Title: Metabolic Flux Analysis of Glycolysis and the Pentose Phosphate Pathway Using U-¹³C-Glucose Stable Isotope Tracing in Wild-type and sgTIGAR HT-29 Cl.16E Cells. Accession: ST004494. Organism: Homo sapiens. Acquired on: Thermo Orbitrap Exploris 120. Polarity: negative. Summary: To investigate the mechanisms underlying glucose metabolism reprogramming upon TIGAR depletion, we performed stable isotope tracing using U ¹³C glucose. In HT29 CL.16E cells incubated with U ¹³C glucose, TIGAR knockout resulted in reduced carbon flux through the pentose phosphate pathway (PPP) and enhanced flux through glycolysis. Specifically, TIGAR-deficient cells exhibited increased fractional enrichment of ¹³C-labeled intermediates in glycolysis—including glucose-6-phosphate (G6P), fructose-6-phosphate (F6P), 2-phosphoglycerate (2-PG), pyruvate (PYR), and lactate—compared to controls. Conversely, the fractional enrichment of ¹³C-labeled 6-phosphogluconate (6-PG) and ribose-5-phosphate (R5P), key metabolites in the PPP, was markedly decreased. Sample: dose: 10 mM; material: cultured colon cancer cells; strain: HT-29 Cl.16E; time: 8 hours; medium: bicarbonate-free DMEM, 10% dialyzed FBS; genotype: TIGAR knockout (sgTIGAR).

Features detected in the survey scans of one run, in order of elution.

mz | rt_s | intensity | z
146.046 | 315 | 2.0e5 | -
95.025 | 315 | 1.9e5 | -
158.939 | 315 | 1.8e5 | -
74.024 | 315 | 1.8e5 | -
253.145 | 315 | 1.7e5 | -
143.046 | 315 | 1.9e6 | -
203.087 | 315 | 1.6e6 | -
177.034 | 315 | 1.3e6 | -
256.085 | 315 | 1.3e6 | 1
344.032 | 315 | 6.8e5 | -
661.139 | 315 | 5.8e5 | -
195.033 | 315 | 5.8e5 | -
76.520 | 315 | 4.9e5 | -
130.042 | 315 | 4.3e5 | -
986.189 | 315 | 4.2e5 | -
168.989 | 315 | 4.2e5 | -
651.116 | 315 | 3.7e5 | 1
115.004 | 315 | 3.5e5 | -
112.012 | 315 | 3.3e5 | -
293.083 | 315 | 3.1e5 | -
231.044 | 315 | 2.6e5 | -
185.057 | 315 | 2.5e5 | -
87.009 | 315 | 2.4e5 | -
114.019 | 315 | 2.4e5 | -
990.201 | 315 | 2.4e5 | 1
70.572 | 315 | 2.2e5 | -
617.174 | 315 | 2.0e5 | -
256.236 | 315 | 2.0e5 | -
663.145 | 315 | 2.0e5 | -
242.078 | 315 | 1.9e5 | -
173.009 | 315 | 1.8e5 | -
76.519 | 315 | 1.7e5 | -
406.002 | 315 | 1.7e6 | -
639.156 | 315 | 1.5e6 | 1
78.959 | 315 | 1.3e6 | -
111.009 | 315 | 9.7e5 | -
277.106 | 315 | 5.5e5 | 1
179.046 | 315 | 4.9e5 | -
258.092 | 315 | 3.8e5 | -
113.016 | 315 | 3.7e5 | -
642.166 | 315 | 3.5e5 | 1
115.022 | 315 | 2.6e5 | -
162.014 | 315 | 2.1e5 | -
271.473 | 315 | 1.8e5 | -
305.713 | 315 | 1.7e5 | -
276.102 | 315 | 1.2e6 | -
201.071 | 315 | 1.1e6 | 1
408.008 | 315 | 7.4e5 | 1
196.037 | 315 | 6.1e5 | -
228.099 | 315 | 3.2e5 | -
197.040 | 315 | 2.9e5 | -
675.104 | 315 | 2.7e5 | -
410.062 | 315 | 2.4e5 | -
616.170 | 315 | 2.3e5 | -
212.095 | 315 | 2.3e5 | -
129.019 | 315 | 1.8e5 | -
607.043 | 315 | 1.8e5 | -
391.093 | 316 | 1.2e6 | 1
210.088 | 316 | 6.4e5 | 1
988.196 | 316 | 3.7e5 | 1
136.024 | 316 | 2.9e5 | -
305.045 | 316 | 2.9e5 | -
521.983 | 316 | 2.6e5 | -
680.109 | 316 | 2.2e5 | -
133.014 | 316 | 7.0e5 | -
382.122 | 316 | 5.7e5 | -
110.985 | 316 | 3.0e5 | -
407.004 | 316 | 2.3e5 | -
351.044 | 316 | 2.0e5 | -
669.134 | 316 | 7.3e5 | 1
681.114 | 316 | 5.5e5 | -
187.025 | 316 | 4.0e5 | -
267.072 | 316 | 3.1e5 | -
101.024 | 316 | 2.1e5 | -
125.024 | 316 | 2.0e5 | -
161.046 | 317 | 1.1e6 | 1
167.066 | 317 | 2.8e5 | -
165.059 | 317 | 2.0e5 | -
664.117 | 317 | 6.8e5 | 1
432.043 | 317 | 6.4e5 | 1
99.045 | 317 | 4.1e5 | -
701.088 | 317 | 2.8e5 | 1
448.017 | 317 | 2.3e5 | -
674.151 | 317 | 4.2e5 | 1
434.050 | 317 | 2.2e5 | -
723.070 | 317 | 1.9e5 | -
223.020 | 317 | 1.8e5 | -
83.025 | 317 | 1.7e5 | -
514.047 | 317 | 3.4e5 | 1
596.050 | 317 | 2.0e5 | -
194.906 | 318 | 7.3e5 | -
321.130 | 318 | 4.1e5 | -
305.023 | 318 | 2.5e5 | -
116.972 | 318 | 1.9e5 | -
143.991 | 318 | 2.8e5 | -
387.026 | 318 | 1.8e5 | -
640.194 | 318 | 1.8e5 | 1
146.966 | 318 | 1.2e6 | -
239.040 | 318 | 3.2e5 | -
154.062 | 319 | 6.6e5 | -
92.034 | 319 | 1.9e5 | -
148.053 | 319 | 4.3e5 | -
572.069 | 319 | 3.7e5 | 1
744.105 | 319 | 3.6e5 | 1
649.056 | 319 | 2.9e5 | 1
724.076 | 319 | 1.8e5 | 1
729.093 | 319 | 1.8e5 | 1
689.101 | 320 | 6.2e5 | 1
567.053 | 320 | 5.8e5 | 1
684.084 | 320 | 5.7e5 | 1
149.056 | 320 | 3.8e5 | -
694.117 | 320 | 3.4e5 | 1
644.039 | 320 | 2.7e5 | 1
203.023 | 320 | 2.4e5 | -
754.139 | 320 | 2.3e5 | 1
654.073 | 320 | 1.9e5 | 1
562.036 | 320 | 5.9e5 | 1
549.084 | 320 | 5.2e5 | -
134.895 | 320 | 5.1e5 | -
193.026 | 320 | 4.5e5 | -
544.067 | 320 | 4.1e5 | -
749.122 | 320 | 3.5e5 | 1
103.059 | 320 | 3.4e5 | -
100.933 | 320 | 2.4e5 | -
168.028 | 320 | 6.1e5 | -
231.023 | 320 | 5.8e5 | -
322.090 | 320 | 4.1e5 | -
548.081 | 320 | 3.6e5 | -
195.033 | 320 | 3.5e5 | -
671.132 | 320 | 2.9e5 | -
73.567 | 320 | 2.3e5 | -
74.125 | 320 | 2.3e5 | -
235.037 | 320 | 2.0e5 | -
323.093 | 320 | 1.7e5 | -
320.083 | 321 | 1.3e6 | 1
133.014 | 321 | 1.1e6 | -
183.971 | 321 | 8.7e5 | -
185.977 | 321 | 5.8e5 | 1
113.015 | 321 | 4.0e5 | -
233.030 | 321 | 3.8e5 | -
250.031 | 321 | 2.8e5 | -
666.115 | 321 | 2.5e5 | -
406.002 | 321 | 2.0e5 | -
104.063 | 321 | 1.4e6 | -
115.022 | 321 | 3.9e5 | -
195.051 | 321 | 3.9e5 | -
421.158 | 321 | 3.4e5 | 1
863.152 | 321 | 2.8e5 | 1
855.125 | 321 | 2.6e5 | 1
137.028 | 321 | 2.0e5 | -
308.098 | 321 | 1.7e5 | -
196.036 | 321 | 1.1e6 | -
836.154 | 321 | 7.1e5 | 1
831.137 | 321 | 5.3e5 | 1
135.021 | 321 | 4.8e5 | -
841.170 | 321 | 4.6e5 | 1
197.040 | 321 | 4.0e5 | -
814.172 | 321 | 2.6e5 | 1
203.020 | 321 | 2.2e5 | -
845.183 | 321 | 2.0e5 | -
194.997 | 321 | 2.0e5 | -
111.009 | 321 | 1.8e6 | -
201.071 | 321 | 1.0e6 | -
363.058 | 321 | 6.2e5 | -
114.019 | 321 | 4.4e5 | -
858.135 | 321 | 4.3e5 | 1
165.960 | 321 | 4.3e5 | -
809.155 | 321 | 2.6e5 | -
819.188 | 321 | 2.1e5 | 1
318.091 | 322 | 1.5e6 | -
183.971 | 322 | 1.4e6 | 1
337.063 | 322 | 1.1e6 | 1
185.977 | 322 | 8.2e5 | 1
323.108 | 322 | 5.8e5 | -
247.978 | 322 | 4.3e5 | -
344.086 | 322 | 4.2e5 | -
853.118 | 322 | 3.3e5 | -
534.100 | 322 | 2.5e5 | -
533.097 | 322 | 2.3e5 | -
535.103 | 322 | 2.0e5 | -
835.150 | 322 | 2.0e5 | -
345.089 | 322 | 1.8e5 | -
377.025 | 322 | 1.7e5 | -
168.028 | 322 | 1.7e6 | 1
195.033 | 322 | 1.5e6 | -
339.070 | 322 | 1.3e6 | -
321.101 | 322 | 1.3e6 | -
341.076 | 322 | 1.1e6 | -
115.004 | 322 | 1.1e6 | -
322.105 | 322 | 1.1e6 | -
170.035 | 322 | 9.3e5 | -
342.080 | 322 | 8.7e5 | -
361.051 | 322 | 7.7e5 | -
186.981 | 322 | 6.4e5 | -
245.971 | 322 | 6.3e5 | -
359.045 | 322 | 6.2e5 | 1
187.984 | 322 | 5.8e5 | -
172.041 | 322 | 5.7e5 | -
231.099 | 322 | 5.2e5 | 1
147.043 | 322 | 4.8e5 | -
362.055 | 322 | 3.6e5 | -
365.065 | 322 | 3.6e5 | -
171.038 | 322 | 3.4e5 | -
129.019 | 322 | 3.2e5 | -
364.062 | 322 | 3.2e5 | -
632.204 | 322 | 3.2e5 | -
324.111 | 322 | 3.0e5 | -
92.034 | 322 | 2.9e5 | -
532.093 | 322 | 2.7e5 | -
227.961 | 322 | 2.5e5 | -
357.050 | 322 | 2.5e5 | -
184.971 | 322 | 2.4e5 | -
451.096 | 322 | 2.4e5 | -
265.148 | 322 | 2.4e5 | -
366.068 | 322 | 2.2e5 | -
203.074 | 322 | 2.0e5 | -
355.043 | 322 | 1.9e5 | -
100.040 | 322 | 1.8e5 | -
156.997 | 322 | 1.8e5 | -
139.981 | 322 | 1.7e5 | -
536.107 | 322 | 1.7e5 | -
200.986 | 322 | 1.4e6 | 1
203.087 | 322 | 1.3e6 | -
340.073 | 322 | 5.2e5 | -
343.083 | 322 | 3.9e5 | -
173.045 | 322 | 3.5e5 | -
189.004 | 322 | 2.7e5 | -
267.072 | 322 | 2.7e5 | -
167.967 | 322 | 2.6e5 | -
353.037 | 322 | 2.3e5 | -
226.094 | 322 | 2.3e5 | -
444.079 | 322 | 2.1e5 | -
548.982 | 322 | 2.0e5 | -
249.985 | 322 | 2.0e5 | -
196.036 | 322 | 1.2e6 | -
306.082 | 322 | 9.7e5 | -
185.977 | 322 | 7.6e5 | -
307.085 | 322 | 4.5e5 | -
404.559 | 322 | 3.9e5 | -
116.026 | 322 | 3.9e5 | -
207.061 | 322 | 3.7e5 | -
78.959 | 322 | 3.6e5 | -
379.136 | 322 | 3.5e5 | -
305.045 | 322 | 3.2e5 | -
442.073 | 322 | 3.0e5 | -
99.926 | 322 | 2.7e5 | -
464.055 | 322 | 2.6e5 | -
175.016 | 322 | 2.5e5 | -
204.051 | 322 | 2.4e5 | -
174.988 | 322 | 2.2e5 | -
158.939 | 322 | 2.1e5 | -
810.125 | 322 | 2.1e5 | -
301.065 | 323 | 1.4e6 | 1
221.077 | 323 | 1.4e6 | -
305.079 | 323 | 1.2e6 | -
304.075 | 323 | 1.1e6 | -
119.017 | 323 | 9.6e5 | -
330.077 | 323 | 3.7e5 | -
308.089 | 323 | 3.5e5 | -
225.090 | 323 | 3.3e5 | -
85.029 | 323 | 3.1e5 | -
348.039 | 323 | 2.9e5 | -
309.092 | 323 | 2.3e5 | -
224.087 | 323 | 2.1e5 | -
329.067 | 323 | 2.0e5 | -
303.072 | 323 | 1.5e6 | -
71.014 | 323 | 1.2e6 | -
73.021 | 323 | 6.5e5 | -
223.084 | 323 | 6.1e5 | -
327.061 | 323 | 4.4e5 | -
345.029 | 323 | 4.4e5 | -
347.036 | 323 | 4.0e5 | -
323.047 | 323 | 4.0e5 | -
372.963 | 323 | 3.9e5 | -
326.057 | 323 | 3.8e5 | -
328.064 | 323 | 2.8e5 | -
350.046 | 323 | 2.3e5 | -
298.130 | 323 | 1.9e5 | -
209.068 | 323 | 1.9e5 | -
516.071 | 323 | 1.8e5 | -
428.058 | 323 | 1.7e5 | -
476.139 | 323 | 1.7e5 | -
117.030 | 323 | 7.4e5 | -
197.040 | 323 | 5.7e5 | -
349.043 | 323 | 4.2e5 | -
325.054 | 323 | 4.0e5 | -
118.033 | 323 | 3.6e5 | -
72.009 | 323 | 2.5e5 | -
144.979 | 323 | 2.4e5 | -
114.020 | 324 | 1.3e6 | 1
119.017 | 324 | 1.2e6 | -
112.012 | 324 | 8.2e5 | -
113.016 | 324 | 7.3e5 | -
74.024 | 324 | 5.1e5 | -
192.023 | 324 | 4.8e5 | -
154.999 | 324 | 4.3e5 | -
72.017 | 324 | 4.0e5 | -
87.009 | 324 | 3.5e5 | -
314.048 | 324 | 3.4e5 | -
137.045 | 324 | 2.7e5 | -
407.067 | 324 | 2.2e5 | -
407.569 | 324 | 2.1e5 | -
292.067 | 324 | 1.6e6 | -
115.921 | 324 | 7.8e5 | -
312.042 | 324 | 7.0e5 | -
294.073 | 324 | 6.4e5 | 1
116.027 | 324 | 6.4e5 | -
311.038 | 324 | 5.9e5 | -
334.024 | 324 | 5.3e5 | -
335.027 | 324 | 4.8e5 | -
127.972 | 324 | 3.0e5 | -
337.034 | 324 | 2.5e5 | -
315.052 | 324 | 2.5e5 | -
128.035 | 324 | 1.8e6 | -
293.070 | 324 | 1.3e6 | -
333.020 | 324 | 6.7e5 | -
331.014 | 324 | 6.5e5 | 1
309.032 | 324 | 4.7e5 | -
313.045 | 324 | 4.0e5 | -
143.976 | 324 | 3.8e5 | -
154.012 | 324 | 3.5e5 | -
145.983 | 324 | 2.7e5 | -
491.050 | 324 | 2.2e5 | -
84.939 | 324 | 2.2e5 | -
489.043 | 324 | 2.1e5 | -
294.993 | 324 | 2.0e5 | -
492.053 | 324 | 1.9e5 | -
265.033 | 324 | 1.0e6 | -
133.014 | 324 | 9.0e5 | -
125.965 | 324 | 3.6e5 | -
336.030 | 324 | 3.1e5 | -
126.969 | 324 | 2.8e5 | -
231.955 | 324 | 1.7e5 | -
89.044 | 325 | 1.7e6 | -
307.115 | 325 | 1.1e6 | 1
238.022 | 325 | 2.0e5 | -
272.054 | 325 | 1.8e5 | -
133.014 | 325 | 9.8e5 | -
134.895 | 325 | 7.0e5 | -
236.015 | 325 | 4.0e5 | -
239.025 | 325 | 2.3e5 | -
217.008 | 325 | 6.9e5 | 1
219.015 | 325 | 3.7e5 | -
280.104 | 325 | 3.5e5 | -
653.275 | 325 | 2.7e5 | -
221.021 | 325 | 2.1e5 | -
330.052 | 325 | 1.8e5 | -
220.018 | 326 | 4.5e5 | -
328.045 | 326 | 3.9e5 | 1
323.029 | 326 | 2.8e5 | -
655.282 | 326 | 6.2e5 | -
647.255 | 326 | 5.9e5 | 1
644.245 | 326 | 5.8e5 | 1
357.104 | 326 | 4.7e5 | 1
632.204 | 326 | 2.5e5 | 1
116.929 | 327 | 6.9e5 | -
154.062 | 327 | 4.3e5 | 1
310.077 | 327 | 3.2e5 | 1
135.040 | 327 | 9.9e5 | -
201.026 | 328 | 1.6e6 | -
116.929 | 328 | 7.7e5 | -
116.972 | 328 | 1.8e5 | -
377.114 | 328 | 3.3e5 | 1
243.062 | 328 | 3.3e5 | 1
116.972 | 328 | 2.6e5 | -
257.078 | 328 | 2.5e5 | 1
284.033 | 328 | 2.0e5 | -
199.056 | 329 | 3.9e5 | -
116.929 | 330 | 7.7e5 | -
334.126 | 330 | 6.3e5 | 1
134.037 | 330 | 2.3e5 | -
194.906 | 331 | 1.3e6 | -
190.063 | 331 | 2.1e5 | -
305.023 | 331 | 3.7e5 | -
223.020 | 331 | 2.7e5 | -
387.026 | 331 | 2.7e5 | -
116.929 | 332 | 7.8e5 | -
143.991 | 332 | 5.8e5 | -
73.030 | 333 | 1.4e6 | -
174.041 | 333 | 9.6e5 | 1
76.040 | 333 | 3.3e5 | -
176.047 | 333 | 3.3e5 | 1
74.033 | 333 | 2.7e5 | -
195.906 | 333 | 2.0e5 | -
203.023 | 333 | 2.6e5 | -
119.026 | 334 | 1.7e6 | -
116.929 | 334 | 7.4e5 | -
75.036 | 334 | 8.9e5 | -
120.029 | 334 | 1.1e6 | -
121.033 | 334 | 9.8e5 | -
76.040 | 334 | 6.5e5 | -
74.033 | 334 | 5.9e5 | -
99.009 | 334 | 4.0e5 | -
78.959 | 334 | 4.5e5 | -
174.016 | 334 | 3.5e5 | -
258.038 | 335 | 6.3e5 | 1
343.091 | 335 | 5.0e5 | -
171.006 | 335 | 4.3e5 | -
658.065 | 335 | 2.7e5 | -
243.028 | 335 | 2.1e5 | -
